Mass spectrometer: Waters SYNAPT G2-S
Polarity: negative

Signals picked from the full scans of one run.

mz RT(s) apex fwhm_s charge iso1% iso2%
361.075 109 6.9e2 7 - - -
296.081 109 6.4e2 15 - - -
131.035 110 3.7e3 6 - - -
373.079 110 3.3e3 9 - - -
299.126 110 3.0e3 5 - - -
186.077 110 2.9e3 5 - - -
333.029 110 2.7e3 5 - - -
232.119 110 2.3e3 5 - - -
287.100 110 2.0e3 5 - - -
322.097 110 2.0e3 8 - - -
350.090 110 1.9e3 6 - - -
281.114 110 1.7e3 4 - - -
353.050 110 1.5e3 6 - - -
269.115 110 1.3e3 5 - - -
230.103 110 1.2e3 6 - - -
389.073 110 9.9e2 11 - - -
273.098 110 8.6e2 7 - - -
260.114 110 8.1e2 7 - - -
340.070 110 7.8e2 6 - - -
326.089 110 7.4e2 6 - - -
150.056 110 7.0e2 16 - - -
276.019 110 5.8e2 9 - - -
391.122 110 5.2e2 6 - - -
372.096 110 4.6e2 8 - - -
197.046 112 4.3e3 5 - - -
270.110 112 4.2e3 4 - - -
277.003 112 3.8e3 5 - - -
359.099 112 3.8e3 7 - - -
227.997 112 3.7e3 4 - - -
495.152 112 3.5e3 6 1 23 -
288.109 112 3.2e3 6 - - -
244.083 112 3.1e3 6 - - -
275.114 112 3.0e3 8 1 16 -
327.073 112 2.9e3 7 - - -
339.074 112 2.9e3 7 - - -
215.997 112 2.8e3 4 - - -
313.057 112 2.7e3 5 - - -
479.132 112 2.1e3 6 - - -
162.056 112 1.9e3 5 - - -
417.106 112 1.9e3 8 - - -
231.087 112 1.7e3 5 - - -
305.088 112 1.4e3 6 - - -
283.130 112 1.3e3 9 - - -
226.073 112 1.2e3 8 - - -
152.035 112 1.2e3 8 - - -
321.066 112 1.0e3 8 - - -
344.100 112 1.0e3 12 - - -
389.108 112 9.9e2 16 - - -
438.065 112 8.2e2 8 - - -
291.108 112 8.0e2 11 - - -
205.108 112 7.0e2 7 - - -
387.094 112 6.0e2 7 - - -
245.103 112 5.8e2 11 - - -
393.141 112 5.4e2 7 - - -
335.045 113 3.7e3 5 - - -
291.018 113 3.1e3 9 - - -
153.055 113 3.0e3 7 - - -
209.048 113 2.3e3 6 - - -
240.051 113 2.2e3 5 - - -
608.175 113 1.9e3 8 - - -
329.135 113 1.7e3 6 - - -
200.092 113 1.6e3 10 - - -
255.992 113 1.4e3 4 - - -
311.079 113 1.4e3 3 - - -
519.100 113 1.3e3 6 - - -
228.088 113 1.2e3 5 - - -
381.014 113 1.1e3 12 - - -
364.107 113 9.5e2 10 - - -
185.045 113 8.9e2 6 - - -
333.119 113 6.9e2 11 - - -
124.007 114 4.0e3 5 - - -
245.012 114 3.9e3 7 - - -
262.987 114 3.7e3 6 - - -
292.086 114 2.8e3 4 - - -
238.969 114 2.6e3 4 - - -
108.022 114 1.5e3 3 - - -
330.086 114 1.0e3 10 - - -
352.108 114 9.2e2 12 - - -
330.065 114 9.1e2 6 - - -
596.163 114 9.0e2 6 - - -
367.067 114 8.5e2 9 - - -
450.108 114 4.5e2 6 - - -
227.103 115 4.4e3 4 - - -
282.989 115 4.3e3 4 - - -
216.088 115 3.9e3 5 - - -
407.066 115 3.1e3 7 - - -
159.032 115 2.6e3 4 - - -
303.018 115 2.5e3 5 - - -
336.073 115 2.4e3 5 - - -
347.136 115 1.6e3 10 - - -
433.136 115 1.4e3 7 - - -
463.111 115 9.8e2 8 - - -
437.078 115 7.0e2 8 - - -
245.114 115 5.5e2 10 - - -
294.102 116 4.1e3 4 - - -
415.089 116 3.9e3 6 - - -
325.098 116 1.6e3 5 - - -
450.141 116 1.2e3 12 - - -
284.125 117 3.9e3 7 - - -
275.023 117 3.6e3 5 - - -
280.086 117 3.5e3 5 - - -
267.098 117 2.3e3 6 - - -
234.974 117 2.2e3 5 - - -
302.136 117 2.1e3 5 - - -
285.146 117 2.0e3 6 - - -
202.108 117 1.8e3 6 - - -
187.061 117 1.3e3 7 - - -
639.123 117 1.2e3 7 - - -
373.114 117 9.3e2 9 - - -
316.050 117 6.2e2 7 - - -
190.051 117 4.3e2 4 - - -
270.008 118 4.1e3 4 - - -
252.979 118 2.9e3 4 - - -
363.130 118 2.0e3 7 - - -
380.098 118 1.2e3 4 - - -
351.034 118 1.1e3 8 - - -
225.076 118 1.1e3 10 - - -
226.018 118 9.8e2 7 - - -
143.071 118 8.3e2 3 - - -
287.069 118 8.1e2 8 - - -
408.069 118 5.5e2 5 - - -
510.166 118 3.0e2 11 - - -
309.011 119 4.4e3 5 - - -
249.008 119 4.0e3 5 - - -
337.150 119 3.9e3 5 - - -
365.019 119 3.6e3 46 1 23 -
234.079 119 3.1e3 5 - - -
303.144 119 2.9e3 5 - - -
119.050 119 2.5e3 4 - - -
162.056 119 2.4e3 4 - - -
327.073 119 2.0e3 3 - - -
258.009 119 1.8e3 3 - - -
310.072 119 1.8e3 5 - - -
124.040 119 1.7e3 6 - - -
316.152 119 1.6e3 5 - - -
427.020 119 1.4e3 4 - - -
389.147 119 1.2e3 6 - - -
289.002 119 1.2e3 8 - - -
302.070 119 1.1e3 4 - - -
289.039 119 1.1e3 11 - - -
145.014 119 1.0e3 6 - - -
393.084 119 9.4e2 4 - - -
607.132 119 8.3e2 7 - - -
219.124 119 7.8e2 12 - - -
165.019 119 7.7e2 9 - - -
447.025 119 7.3e2 25 - - -
429.142 119 6.7e2 4 - - -
431.156 119 6.3e2 21 - - -
305.160 119 6.2e2 11 - - -
228.034 120 4.4e3 3 - - -
419.192 120 4.1e3 5 - - -
266.082 120 4.1e3 5 1 21 -
149.027 120 3.7e3 6 - - -
193.035 120 3.1e3 5 - - -
233.103 120 2.6e3 5 - - -
361.115 120 2.0e3 6 - - -
429.104 120 2.0e3 7 - - -
322.097 120 1.9e3 5 - - -
128.035 120 1.6e3 3 - - -
317.124 120 1.5e3 3 - - -
301.130 120 1.2e3 5 - - -
209.030 120 1.1e3 8 - - -
229.091 120 8.1e2 7 - - -
288.091 120 7.1e2 20 - - -
276.091 121 3.8e3 6 - - -
189.077 121 2.3e3 7 - - -
215.093 121 2.0e3 5 - - -
244.976 121 1.6e3 9 - - -
343.104 121 1.3e3 9 - - -
188.009 121 5.8e2 11 - - -
261.134 121 4.7e2 7 - - -
442.973 123 3.3e3 4 - - -
254.013 123 1.9e3 8 - - -
189.397 123 9.0e2 6 - - -
220.065 123 8.5e2 9 - - -
189.349 123 8.1e2 5 - - -
189.358 123 7.4e2 9 - - -
189.386 123 5.9e2 13 - - -
222.077 124 3.8e3 6 - - -
230.013 124 3.0e3 7 - - -
148.041 124 2.4e3 7 - - -
200.986 124 2.1e3 7 - - -
313.056 124 1.4e3 10 - - -
108.021 124 1.1e3 7 - - -
390.187 124 8.4e2 6 - - -
318.067 124 7.7e2 13 - - -
416.163 124 7.1e2 14 - - -
321.116 124 4.6e2 8 - - -
350.129 125 4.1e3 4 - - -
457.184 125 4.1e3 5 - - -
356.098 125 2.5e3 7 - - -
103.003 125 1.6e3 8 - - -
277.038 125 1.5e3 3 - - -
159.031 125 1.3e3 4 - - -
338.129 125 1.0e3 11 - - -
157.014 125 1.0e3 10 - - -
261.044 125 8.0e2 12 - - -
213.077 125 5.3e2 9 - - -
129.019 125 4.9e2 11 - - -
470.170 125 4.0e2 4 - - -
